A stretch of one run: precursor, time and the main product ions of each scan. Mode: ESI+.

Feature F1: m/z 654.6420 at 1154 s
strong (>30%): 196.0701 210.0887 214.0653 228.0751 441.2567 541.2115
medium (5-30%): 197.0573 199.9718 211.1100 229.1750 314.0630 427.1235 429.0852 442.1603 526.3345 527.3456 528.3359 529.1537 542.2206 626.1793 638.3924 640.2462
weak (<5%): 440.7516 443.2437 445.2090 500.1820 626.5348 628.3822

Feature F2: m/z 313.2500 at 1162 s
strong (>30%): 107.1352 109.0313 120.9755 123.0911 137.1278 163.0702 237.2067 238.1161 257.1636 265.1734 266.2321 293.1979 297.2705
medium (5-30%): 125.0406 135.0492 149.1383 151.0638 159.1076 165.1293 207.0844 218.9903 220.0950 221.0622 247.1489 255.0845 275.3008 296.2178 300.2729

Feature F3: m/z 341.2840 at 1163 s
strong (>30%): 108.8536 109.0845 111.0989 120.9006 123.1475 125.1029 151.0633 177.1097 181.0656 219.1627 243.0879 265.2675 267.1784 271.2094 282.7458 284.7094 285.3263 295.8165 304.2349 319.9640 322.2104 323.1772 324.2072 329.7242 339.7537
medium (5-30%): 103.1113 149.1002 234.1061

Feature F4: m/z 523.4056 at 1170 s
strong (>30%): 271.2722 328.0529 380.0223 478.7368 493.5663 499.6507 500.9298 506.3658 511.1156 512.9282 513.2440 515.9609
medium (5-30%): 207.0568 226.0531 246.0840 280.1467 368.8994 379.1475 426.6794 433.3345 448.8656 451.8041 468.0263 479.7729 482.8968 504.3692 506.8348 515.3661

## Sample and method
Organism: Fungi
Acquired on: amaZon X
Preparation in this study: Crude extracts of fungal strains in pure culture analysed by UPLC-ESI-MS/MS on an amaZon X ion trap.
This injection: setting: root endosphere isolate; method: UPLC-ESI-MS/MS, amaZon X; material: crude extract of pure fungal culture
Data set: Metabolomics-based chemotaxonomy of root endophytic fungi - UPLC-ESI-MS/MS dataset
MassIVE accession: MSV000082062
